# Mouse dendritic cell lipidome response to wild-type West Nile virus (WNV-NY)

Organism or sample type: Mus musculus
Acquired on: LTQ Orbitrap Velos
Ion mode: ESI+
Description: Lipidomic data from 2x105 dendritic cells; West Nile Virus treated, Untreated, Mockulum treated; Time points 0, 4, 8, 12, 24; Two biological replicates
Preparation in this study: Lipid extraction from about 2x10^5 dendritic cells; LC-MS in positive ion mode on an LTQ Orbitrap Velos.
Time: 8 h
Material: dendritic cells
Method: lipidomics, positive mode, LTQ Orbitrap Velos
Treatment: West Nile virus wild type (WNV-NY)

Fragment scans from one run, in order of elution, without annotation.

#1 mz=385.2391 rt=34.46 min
strong (>30%): 247.301 273.108 324.360 357.360 367.323
medium (5-30%): 177.203 287.124 311.308 325.227 368.259

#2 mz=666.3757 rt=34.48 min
strong (>30%): 509.190 621.317
medium (5-30%): 271.208 279.118 335.181 453.128 565.254
weak (<5%): 215.145 223.054 433.160

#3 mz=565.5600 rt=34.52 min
strong (>30%): 509.240
medium (5-30%): 179.068 271.255 282.318 283.224 284.270 335.322 505.349 547.528 548.468

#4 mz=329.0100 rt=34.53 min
strong (>30%): 98.985
medium (5-30%): 174.994 176.991 195.038 268.266
weak (<5%): 116.969 147.118 251.005 253.000 268.953

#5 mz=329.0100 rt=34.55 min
strong (>30%): 250.970 252.936
medium (5-30%): 174.921 176.979 268.296 311.118
weak (<5%): 187.232 195.039 255.131 293.010

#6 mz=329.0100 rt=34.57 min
strong (>30%): 250.950 252.934
medium (5-30%): 174.960 268.312 311.230
weak (<5%): 176.926 195.109 253.852 269.201 297.244

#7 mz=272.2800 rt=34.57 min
strong (>30%): 98.977 158.155 159.159 160.154
medium (5-30%): 95.858 131.839 144.985 230.144 243.180 247.008

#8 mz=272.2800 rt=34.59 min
strong (>30%): 71.101 159.084 160.049
medium (5-30%): 113.124 254.084 255.108
weak (<5%): 212.143 216.228 236.030 240.169

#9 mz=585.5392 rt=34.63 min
strong (>30%): 567.268 568.407 585.533
medium (5-30%): 312.299 483.919 500.522 525.239 527.455 543.685 576.921

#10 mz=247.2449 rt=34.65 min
strong (>30%): 121.085 135.063 149.095 163.145 177.121 191.121
medium (5-30%): 95.029 137.139 151.143 165.161

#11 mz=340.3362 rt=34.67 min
strong (>30%): 322.250 323.176
medium (5-30%): 76.108 242.096 247.197 266.149 280.232 298.274 304.267 320.283

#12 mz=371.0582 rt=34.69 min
strong (>30%): 329.031 355.069
medium (5-30%): 195.006 259.170 295.096 311.012 353.153
weak (<5%): 129.152 203.116 241.156

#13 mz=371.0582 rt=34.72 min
strong (>30%): 329.010 355.091
medium (5-30%): 195.051 259.128 295.068 311.106 353.129
weak (<5%): 129.109 147.141 241.207

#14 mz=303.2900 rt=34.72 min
strong (>30%): 285.297
medium (5-30%): 94.959 97.114 173.156 217.210 276.184 284.283 286.185
weak (<5%): 170.172

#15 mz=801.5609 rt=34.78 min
strong (>30%): 219.140
medium (5-30%): 203.093 545.573 573.654 728.325 784.062 784.775
weak (<5%): 504.239 546.490 743.546

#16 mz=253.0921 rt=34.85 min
strong (>30%): 98.985 108.928 116.969 132.964
medium (5-30%): 95.086 109.102 168.986 235.110 235.129 235.148

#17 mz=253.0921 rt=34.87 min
strong (>30%): 175.061 177.042 193.096 211.040 235.263
medium (5-30%): 169.111 183.043 195.133 197.195 209.038

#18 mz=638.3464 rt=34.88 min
strong (>30%): 582.252
medium (5-30%): 393.091 394.094 525.185 526.189 581.248
weak (<5%): 337.027 338.030 469.118 470.127

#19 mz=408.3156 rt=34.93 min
strong (>30%): 363.286
medium (5-30%): 345.307 348.299 362.338 390.300 391.449
weak (<5%): 251.092 278.297 279.210 373.054

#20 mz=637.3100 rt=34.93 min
strong (>30%): 581.249 637.311
medium (5-30%): 393.090 525.185
weak (<5%): 337.027 469.124

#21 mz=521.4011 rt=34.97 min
strong (>30%): 477.514 503.596 504.483
medium (5-30%): 269.222 339.293 409.355 461.371 478.351 485.550 505.297

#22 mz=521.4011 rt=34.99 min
strong (>30%): 227.257 503.341 504.302
medium (5-30%): 269.290 283.229 285.264 393.685 476.558 493.249 505.367

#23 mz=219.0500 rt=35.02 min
strong (>30%): 140.976 201.163
medium (5-30%): 77.093 145.130 158.955 163.908 175.203 175.991 191.091
weak (<5%): 121.082

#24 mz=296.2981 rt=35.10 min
strong (>30%): 247.265 261.322 278.211 279.321
medium (5-30%): 142.121 170.212 226.206 240.266 251.316 254.299

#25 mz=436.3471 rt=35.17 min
strong (>30%): 391.265
medium (5-30%): 210.853 323.001 324.954 390.251 418.317 419.301 427.730
weak (<5%): 149.015 376.351

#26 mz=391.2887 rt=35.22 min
strong (>30%): 113.113 148.959 279.120
medium (5-30%): 71.102 132.974 167.051 195.133 261.124 332.041 373.244

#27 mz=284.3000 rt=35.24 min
strong (>30%): 249.219 267.252
medium (5-30%): 158.163 266.232
weak (<5%): 172.121 199.240 200.148 223.105 247.296 268.117

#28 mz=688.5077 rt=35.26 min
strong (>30%): 431.141 670.552 671.517
medium (5-30%): 311.300 415.172 433.183 625.448 638.425 653.470 673.501

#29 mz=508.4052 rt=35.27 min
strong (>30%): 149.025 223.054 453.127
medium (5-30%): 116.969 241.064 244.018 279.117 297.127 315.141 397.060

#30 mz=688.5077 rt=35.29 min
strong (>30%): 653.536 670.566 671.519
medium (5-30%): 311.318 325.272 397.320 430.038 431.195 432.951 553.267

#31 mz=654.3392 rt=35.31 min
strong (>30%): 637.342
medium (5-30%): 397.279 398.342 635.827
weak (<5%): 227.167 388.480 465.498 598.290 619.786 623.747

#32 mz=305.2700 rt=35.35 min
strong (>30%): 150.926 287.315
medium (5-30%): 125.073 246.884 258.252 259.247 263.171 269.268 288.277 297.311

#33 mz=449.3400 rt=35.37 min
strong (>30%): 393.232 431.209 432.355 433.117 440.667
medium (5-30%): 179.017 289.158 361.335 375.353 389.397

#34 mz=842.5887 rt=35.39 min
strong (>30%): 523.451 557.471 571.733 585.522 587.954 599.492 600.610 757.092 824.472 825.469

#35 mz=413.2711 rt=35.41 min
strong (>30%): 301.157 395.304
medium (5-30%): 281.296 287.083 311.373 347.271 369.322 371.202 396.285 398.374

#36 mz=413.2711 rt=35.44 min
strong (>30%): 301.120
medium (5-30%): 188.995 255.232 269.025 302.179 313.365 395.266 396.328
weak (<5%): 111.002 353.377

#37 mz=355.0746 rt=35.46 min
strong (>30%): 266.993
medium (5-30%): 103.130 198.969 255.089 284.996 295.295 299.215 336.332 337.267 339.127

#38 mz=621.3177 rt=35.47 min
strong (>30%): 509.190 621.317
medium (5-30%): 215.145 223.054 271.208 279.117 335.180 433.159 453.128 565.253

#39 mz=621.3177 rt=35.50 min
strong (>30%): 509.198 565.255
medium (5-30%): 241.127 271.159 279.045 335.151 433.164 621.325
weak (<5%): 215.092 453.102

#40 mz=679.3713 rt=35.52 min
strong (>30%): 479.461 505.609 661.338 662.436 670.361
medium (5-30%): 351.213 453.324 594.169 605.575 635.588

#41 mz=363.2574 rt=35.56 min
strong (>30%): 99.105 149.005 247.055
medium (5-30%): 195.129 265.096 345.352
weak (<5%): 133.131 177.046 319.246 346.388

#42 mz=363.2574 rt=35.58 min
strong (>30%): 99.052 148.993 247.007
medium (5-30%): 195.121 265.111 345.196
weak (<5%): 251.202 257.204 319.248 327.354

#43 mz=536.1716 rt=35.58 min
strong (>30%): 149.046 281.054 299.065 415.040
medium (5-30%): 167.057 221.086 223.065 239.098 344.980 359.032

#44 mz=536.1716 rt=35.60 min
strong (>30%): 503.073 519.036
medium (5-30%): 281.063 519.784
weak (<5%): 237.149 255.318 256.119 299.169 491.384 517.399

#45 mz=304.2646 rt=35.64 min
strong (>30%): 258.307 268.280 276.293 286.273 287.210
medium (5-30%): 139.184 196.205 216.171 241.229 248.122

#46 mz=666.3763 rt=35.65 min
strong (>30%): 509.190 621.316
medium (5-30%): 271.209 279.117 335.180 453.128 565.254
weak (<5%): 184.076 223.054 433.159

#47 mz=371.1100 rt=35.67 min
strong (>30%): 195.038
medium (5-30%): 116.969 268.953 285.013 311.000 329.011 355.074
weak (<5%): 118.985 159.016 353.048

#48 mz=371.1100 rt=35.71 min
strong (>30%): 329.014 355.045
medium (5-30%): 129.054 195.056 241.199 259.164 294.992 353.072
weak (<5%): 147.075 311.196

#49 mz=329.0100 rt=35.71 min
strong (>30%): 98.985
medium (5-30%): 174.994 176.991 195.038 268.266
weak (<5%): 251.001 253.000 268.952 311.000

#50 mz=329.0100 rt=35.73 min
strong (>30%): 251.019 252.994
medium (5-30%): 174.969 176.969 268.325 311.162
weak (<5%): 98.960 203.166 310.354 319.391

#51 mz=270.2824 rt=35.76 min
strong (>30%): 158.134 252.263
medium (5-30%): 158.920 213.265 228.184 253.143
weak (<5%): 186.080 238.245 243.160 262.210

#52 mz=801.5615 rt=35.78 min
strong (>30%): 219.132
medium (5-30%): 544.582 545.513 546.453 559.621 573.629 728.417 741.697 783.185 784.506

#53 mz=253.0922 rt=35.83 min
strong (>30%): 95.087 98.985 108.928 116.969 132.964 168.986 235.110
medium (5-30%): 197.133 225.068 236.083

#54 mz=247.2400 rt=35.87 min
strong (>30%): 121.148 135.095 149.170 151.172 163.116 177.195 229.164
medium (5-30%): 81.098 107.143 109.141

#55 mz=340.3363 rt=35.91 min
strong (>30%): 322.324 323.357
medium (5-30%): 109.136 265.297 266.223 268.238 280.264 295.174 298.305 324.981

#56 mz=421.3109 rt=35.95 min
strong (>30%): 403.477
medium (5-30%): 155.048 237.178 279.319 295.202 361.978 375.323 379.806 385.431 404.421

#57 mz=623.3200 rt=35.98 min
strong (>30%): 417.115 511.314 566.351 567.300
medium (5-30%): 272.265 336.212 337.246 361.185 434.302 510.380

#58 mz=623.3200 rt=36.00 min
strong (>30%): 417.196 511.226 566.397 567.316
medium (5-30%): 336.280 434.284 435.350 510.271 605.043 614.671

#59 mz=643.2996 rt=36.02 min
strong (>30%): 612.559 625.637 626.590
medium (5-30%): 399.663 469.465 558.199 576.844 601.141 621.636 634.383

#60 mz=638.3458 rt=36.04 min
strong (>30%): 582.250
medium (5-30%): 393.090 394.094 525.185 526.188 581.246
weak (<5%): 337.027 338.030 354.193 383.813
